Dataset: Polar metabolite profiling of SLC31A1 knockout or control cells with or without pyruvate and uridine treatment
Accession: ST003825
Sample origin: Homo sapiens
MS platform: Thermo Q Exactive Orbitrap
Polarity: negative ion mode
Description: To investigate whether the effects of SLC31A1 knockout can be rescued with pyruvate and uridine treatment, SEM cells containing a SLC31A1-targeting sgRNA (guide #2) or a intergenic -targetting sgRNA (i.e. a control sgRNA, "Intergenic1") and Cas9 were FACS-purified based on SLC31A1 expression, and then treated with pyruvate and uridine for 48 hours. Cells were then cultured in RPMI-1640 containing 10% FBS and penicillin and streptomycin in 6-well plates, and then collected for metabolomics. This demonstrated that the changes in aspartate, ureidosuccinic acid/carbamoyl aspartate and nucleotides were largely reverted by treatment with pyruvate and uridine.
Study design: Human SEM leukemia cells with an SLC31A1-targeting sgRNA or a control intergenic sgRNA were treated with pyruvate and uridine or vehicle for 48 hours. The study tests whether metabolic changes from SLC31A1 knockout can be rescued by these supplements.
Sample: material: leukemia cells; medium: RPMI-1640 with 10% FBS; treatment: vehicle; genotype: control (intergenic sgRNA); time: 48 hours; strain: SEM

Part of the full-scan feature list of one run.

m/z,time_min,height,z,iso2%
94.981,0.24,2.7e6,-,-
94.981,0.53,2.7e6,-,-
94.981,0.91,2.9e6,-,-
94.981,1.01,2.8e6,-,-
94.981,1.35,3.0e6,-,-
885.557,1.50,2.9e6,1,19
422.997,1.55,9.6e7,1,8
226.018,1.55,3.4e7,1,4
283.265,1.55,7.6e6,1,2
242.013,1.55,5.1e6,1,4
847.008,1.55,4.5e6,1,33
349.009,1.55,1.6e6,-,-
454.969,1.55,1.5e6,1,-
379.007,1.57,9.3e7,1,8
333.014,1.57,1.1e7,1,17
255.233,1.57,8.9e6,1,2
306.986,1.57,8.5e6,1,10
350.976,1.57,5.3e6,1,9
332.006,1.57,1.7e6,-,-
364.988,1.57,1.7e6,1,12
153.997,1.58,2.6e7,1,-
152.989,1.58,2.0e6,-,-
94.981,1.60,3.0e6,-,-
374.246,1.62,2.2e6,1,-
293.176,1.62,1.5e6,1,2
820.576,1.65,1.5e6,1,17
547.963,1.85,2.4e6,1,41
157.124,1.97,1.8e6,1,-
94.981,2.04,3.3e6,-,-
346.051,2.07,1.7e6,1,4
155.986,2.24,6.8e6,1,31
161.036,2.24,2.0e6,1,-
165.067,2.29,4.3e6,1,-
237.052,2.29,4.2e6,1,-
149.036,2.29,1.8e6,1,-
461.041,2.29,1.7e6,1,6
135.056,2.32,8.1e7,1,-
121.041,2.32,2.6e6,1,-
646.988,2.36,2.7e6,-,-
94.981,2.39,3.4e6,-,-
170.002,2.50,5.0e6,1,34
94.981,2.60,3.1e6,-,-
150.990,2.65,2.6e6,-,-
178.992,2.67,7.1e7,1,4
120.999,2.70,1.5e7,1,-
161.990,2.70,2.0e6,-,-
148.994,2.72,5.7e7,1,-
122.007,2.72,3.8e6,1,-
147.020,2.72,3.2e6,-,-
94.981,2.72,3.1e6,-,-
193.008,2.75,1.7e7,-,-
222.982,2.75,1.6e7,1,-
446.972,2.75,1.5e7,1,8
150.002,2.75,5.9e6,1,5
164.989,2.75,4.7e6,1,-
94.981,2.82,3.3e6,-,-
410.961,2.90,9.2e6,1,9
94.981,2.90,3.1e6,-,-
381.970,2.90,3.1e6,-,-
319.970,2.94,2.1e6,1,-
458.909,2.99,1.5e7,-,-
460.905,2.99,2.8e6,1,-
170.010,3.00,3.5e6,1,-
124.991,3.00,1.5e6,-,-
124.994,3.02,2.0e6,-,-
110.991,3.07,3.1e6,-,-
147.020,3.10,2.7e6,-,-
459.912,3.12,2.6e6,-,-
274.984,3.12,1.8e6,1,-
365.975,3.14,9.4e6,-,-
94.981,3.15,3.1e6,-,-
854.889,3.17,1.6e6,1,32
426.938,3.21,1.5e8,1,13
338.958,3.21,7.5e6,1,17
292.965,3.22,9.4e6,1,-
138.986,3.24,3.0e7,1,-
110.991,3.24,7.4e6,-,-
185.965,3.24,3.9e6,1,-
156.959,3.24,2.6e6,-,-
126.968,3.29,1.2e7,-,-
184.961,3.34,5.9e7,-,-
129.019,3.34,1.6e7,1,-
228.951,3.34,8.6e6,-,-
394.987,3.34,2.2e6,-,-
101.024,3.34,1.9e6,-,-
291.957,3.34,1.6e6,-,-
111.009,3.37,2.5e6,-,-
382.948,3.39,3.0e6,1,-
142.963,3.39,1.9e6,-,-
99.009,3.39,1.8e6,-,-
106.996,3.39,1.8e6,-,-
154.963,3.42,2.9e7,1,3
186.957,3.42,5.5e6,1,-
258.090,3.42,2.6e6,-,-
110.991,3.49,1.8e7,-,-
123.999,3.49,4.4e6,-,-
394.763,3.49,1.9e6,-,-
618.958,3.49,1.7e6,-,-
258.018,3.51,1.5e6,-,-
822.914,3.51,5.3e6,1,32
257.867,3.51,2.2e6,-,-
94.996,3.51,2.0e6,-,-
153.988,3.51,1.7e6,-,-
394.748,3.51,1.6e6,-,-
153.993,3.56,7.9e6,-,-
123.056,3.56,1.6e6,-,-
170.958,3.56,1.5e6,-,-
258.097,3.61,2.1e6,-,-
153.067,3.61,1.5e6,-,-
110.991,3.64,2.2e7,-,-
123.999,3.64,4.8e6,-,-
138.992,3.66,1.7e6,-,-
153.993,3.69,8.8e6,-,-
307.003,3.69,2.2e6,-,-
258.999,3.69,1.5e6,-,-
394.924,3.71,5.5e6,-,-
87.885,3.71,5.7e6,-,-
87.996,3.71,1.8e6,-,-
258.010,3.73,5.9e6,-,-
306.967,3.74,3.0e6,-,-
94.996,3.74,2.4e6,-,-
153.993,3.76,1.0e7,-,-
257.873,3.76,4.7e6,-,-
168.046,3.76,2.2e6,-,-
175.486,3.76,1.9e6,-,-
107.991,3.78,7.2e6,-,-
257.938,3.78,1.7e6,-,-
106.996,3.81,3.7e6,-,-
154.996,3.81,2.2e6,-,-
138.968,3.81,2.1e6,-,-
153.988,3.81,1.9e6,-,-
258.018,3.83,2.4e6,-,-
289.954,3.83,2.6e6,-,-
194.011,3.83,1.6e6,-,-
395.180,3.86,2.5e6,-,-
823.917,3.86,1.6e6,-,-
395.050,3.88,1.6e6,-,-
110.991,3.91,2.9e7,-,-
228.008,3.91,1.5e6,-,-
394.987,3.93,6.0e6,-,-
212.018,3.93,2.2e6,-,-
153.988,3.93,2.2e6,-,-
198.014,3.93,1.9e6,-,-
140.991,3.93,1.7e6,-,-
257.874,3.95,5.3e6,-,-
124.994,3.96,1.0e7,-,-
123.999,3.96,6.4e6,-,-
307.004,3.96,2.6e6,-,-
257.963,3.98,6.4e6,-,-
395.168,3.98,2.7e6,-,-
258.010,4.00,7.8e6,-,-
87.996,4.01,2.4e6,-,-
262.984,4.02,1.9e6,-,-
112.987,4.03,2.2e6,-,-
188.984,4.03,1.8e6,-,-
200.983,4.03,1.7e6,-,-
123.056,4.03,1.5e6,-,-
226.009,4.05,4.6e6,-,-
156.001,4.05,1.6e6,-,-
394.882,4.10,1.9e6,-,-
110.991,4.10,3.1e7,-,-
257.867,4.10,4.2e6,-,-
154.996,4.10,3.6e6,-,-
175.982,4.13,1.5e6,-,-
258.019,4.15,3.0e6,-,-
197.481,4.15,3.0e6,-,-
184.023,4.15,2.3e6,-,-
197.977,4.15,1.7e6,-,-
395.051,4.17,2.1e6,-,-
231.990,4.18,2.5e7,-,-
153.993,4.18,1.2e7,-,-
258.999,4.18,2.4e6,-,-
258.010,4.20,7.9e6,-,-
257.945,4.20,3.5e6,-,-
154.985,4.20,1.1e7,-,-
154.003,4.20,2.4e6,-,-
188.984,4.20,2.0e6,-,-
257.870,4.23,5.7e6,-,-
138.992,4.23,2.8e6,-,-
258.027,4.23,2.2e6,-,-
394.752,4.25,3.0e6,-,-
394.883,4.25,1.8e6,-,-
230.982,4.25,7.4e6,-,-
123.986,4.25,2.9e6,-,-
352.981,4.25,2.7e6,-,-
205.974,4.25,2.3e6,-,-
277.991,4.27,3.6e6,-,-
307.015,4.27,1.6e6,-,-
395.914,4.27,1.6e6,-,-
135.986,4.28,6.7e6,-,-
168.046,4.28,1.8e6,-,-
141.985,4.28,1.8e6,-,-
257.864,4.30,2.5e6,-,-
235.978,4.30,1.8e6,-,-
395.173,4.30,3.4e6,-,-
229.016,4.30,2.2e6,-,-
153.993,4.33,1.2e7,-,-
139.985,4.33,4.0e6,-,-
258.026,4.34,2.2e6,-,-
257.970,4.35,1.6e7,-,-
